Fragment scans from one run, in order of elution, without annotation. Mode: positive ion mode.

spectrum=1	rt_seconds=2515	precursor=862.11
idx,m/e,Abund (%)
1,570.87,9
2,593.08,65
3,594.01,17
4,692.24,7
5,708.10,53
6,709.20,16
7,747.19,11
8,777.29,7
9,861.77,18
10,862.40,100
//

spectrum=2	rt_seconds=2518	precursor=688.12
idx,m/e,Abund (%)
1,512.09,100
2,547.38,17
3,619.40,42
4,642.24,7
5,669.20,5
6,669.98,28
7,670.59,31
//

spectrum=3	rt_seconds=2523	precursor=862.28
idx,m/e,Abund (%)
1,484.29,2
2,530.26,3
3,565.94,3
4,593.11,52
5,594.09,19
6,708.22,46
7,709.11,16
8,747.15,10
9,845.08,4
10,862.33,100
//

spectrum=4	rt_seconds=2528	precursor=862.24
idx,m/e,Abund (%)
1,421.81,5
2,593.05,62
3,594.09,30
4,707.48,6
5,708.16,83
6,709.15,25
7,746.97,15
8,748.41,8
9,844.90,6
10,862.34,100
//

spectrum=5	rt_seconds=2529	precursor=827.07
idx,m/e,Abund (%)
1,358.85,20
2,383.08,11
3,443.90,69
4,444.90,24
5,467.99,30
6,556.98,100
7,557.98,53
8,598.47,30
9,807.90,20
10,819.39,20
//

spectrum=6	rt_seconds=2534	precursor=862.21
idx,m/e,Abund (%)
1,485.29,4
2,569.87,2
3,593.04,45
4,594.12,15
5,708.20,32
6,709.22,13
7,729.54,2
8,747.12,5
9,748.01,6
10,862.25,100
//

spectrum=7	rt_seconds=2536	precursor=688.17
idx,m/e,Abund (%)
1,288.13,25
2,512.06,100
3,547.18,26
4,621.90,28
5,670.45,89
//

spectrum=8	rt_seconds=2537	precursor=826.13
idx,m/e,Abund (%)
1,358.82,54
2,383.12,4
3,443.96,44
4,466.84,5
5,556.80,100
6,564.29,11
7,685.09,10
8,710.83,24
9,772.98,14
10,808.26,16
//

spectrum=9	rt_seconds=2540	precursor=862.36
idx,m/e,Abund (%)
1,466.05,3
2,503.89,3
3,521.09,4
4,537.71,2
5,593.00,39
6,594.08,26
7,708.23,39
8,709.15,12
9,747.29,5
10,862.30,100
//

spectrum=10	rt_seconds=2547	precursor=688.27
idx,m/e,Abund (%)
1,512.08,100
2,547.26,6
3,641.90,41
4,652.66,10
5,688.35,21
//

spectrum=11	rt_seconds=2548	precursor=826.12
idx,m/e,Abund (%)
1,330.89,13
2,358.97,44
3,373.04,3
4,443.88,75
5,467.99,9
6,556.83,100
7,626.87,11
8,672.50,16
9,710.96,7
10,808.16,16
//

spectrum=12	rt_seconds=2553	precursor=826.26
idx,m/e,Abund (%)
1,269.85,6
2,358.50,15
3,382.65,41
4,443.89,58
5,542.77,10
6,556.97,100
7,711.31,7
8,789.76,8
9,806.98,11
10,808.01,9
//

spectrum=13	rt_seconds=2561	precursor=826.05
idx,m/e,Abund (%)
1,330.69,28
2,358.73,19
3,443.88,92
4,467.97,15
5,496.97,8
6,556.91,100
7,600.09,13
8,627.02,10
9,628.44,9
10,808.07,28
//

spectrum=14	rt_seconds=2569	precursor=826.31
idx,m/e,Abund (%)
1,358.64,51
2,365.18,14
3,382.68,7
4,443.65,86
5,467.99,11
6,507.85,7
7,544.61,10
8,556.75,100
9,713.48,12
10,808.34,14
//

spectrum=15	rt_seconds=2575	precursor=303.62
idx,m/e,Abund (%)
1,186.92,5
2,187.77,3
3,218.63,6
4,274.78,6
5,280.65,13
6,286.04,7
7,297.49,18
8,300.54,7
9,303.68,100
//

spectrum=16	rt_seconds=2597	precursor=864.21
idx,m/e,Abund (%)
1,581.17,65
2,593.89,27
3,595.32,100
4,611.85,37
5,675.59,28
6,683.96,42
7,709.14,47
8,710.26,44
9,834.29,30
10,864.34,93
//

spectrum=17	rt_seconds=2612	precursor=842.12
idx,m/e,Abund (%)
1,398.01,41
2,443.86,34
3,482.05,34
4,483.06,42
5,570.87,59
6,572.19,100
7,726.37,62
8,797.32,36
9,822.80,39
10,824.19,79
//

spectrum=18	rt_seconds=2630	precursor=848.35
idx,m/e,Abund (%)
1,575.61,14
2,578.99,12
3,590.58,15
4,609.13,10
5,611.98,10
6,688.52,12
7,694.37,100
8,695.17,27
9,830.14,12
10,848.19,98
//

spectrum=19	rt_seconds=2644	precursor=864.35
idx,m/e,Abund (%)
1,394.20,9
2,594.15,38
3,594.86,11
4,596.21,42
5,668.72,14
6,727.27,7
7,728.56,23
8,750.04,9
9,766.15,20
10,864.25,100
//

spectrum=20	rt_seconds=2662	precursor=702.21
idx,m/e,Abund (%)
1,273.46,41
2,284.69,25
3,525.75,100
4,537.19,32
5,540.12,19
6,565.53,42
7,570.66,29
8,619.54,32
9,657.25,12
10,684.23,79
//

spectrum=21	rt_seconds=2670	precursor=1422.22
idx,m/e,Abund (%)
1,439.93,11
2,792.78,7
3,865.94,13
4,965.94,7
5,1047.15,21
6,1077.70,100
7,1189.87,71
8,1216.90,52
9,1286.14,37
10,1289.44,16
//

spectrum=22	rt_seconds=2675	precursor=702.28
idx,m/e,Abund (%)
1,508.08,30
2,525.93,100
3,684.24,84
//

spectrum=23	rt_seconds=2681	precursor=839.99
idx,m/e,Abund (%)
1,331.50,9
2,482.22,12
3,571.00,100
4,610.48,9
5,627.98,7
6,629.28,18
7,762.16,9
8,772.01,10
9,777.32,12
10,822.20,61
//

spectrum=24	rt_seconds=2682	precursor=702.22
idx,m/e,Abund (%)
1,526.12,100
2,642.68,21
3,661.52,5
//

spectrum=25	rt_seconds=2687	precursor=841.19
idx,m/e,Abund (%)
1,396.74,34
2,443.81,17
3,481.84,100
4,570.32,10
5,571.05,96
6,571.96,37
7,610.04,11
8,795.23,13
9,822.29,78
10,823.08,29
//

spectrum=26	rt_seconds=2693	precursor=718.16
idx,m/e,Abund (%)
1,495.87,16
2,542.19,100
3,588.34,21
4,604.94,5
5,621.15,4
6,648.28,10
7,680.10,7
//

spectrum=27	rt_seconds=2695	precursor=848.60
idx,m/e,Abund (%)
1,507.70,4
2,580.20,10
3,597.36,6
4,605.76,6
5,674.95,11
6,694.10,42
7,695.16,27
8,733.11,10
9,830.37,7
10,848.35,100
//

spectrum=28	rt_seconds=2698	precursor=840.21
idx,m/e,Abund (%)
1,397.08,35
2,443.92,24
3,481.93,26
4,512.67,7
5,570.99,83
6,600.39,7
7,724.92,18
8,752.37,11
9,793.12,10
10,822.14,100
//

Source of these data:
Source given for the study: six distinct collections of cyanobacteria
MS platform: LCQ Classic
Preparation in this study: Cyanobacterial extracts fractionated into nine fractions by polarity; LC-MS/MS on an LCQ Classic.
Project: Molecular networking as a dereplication strategy-Figure 3
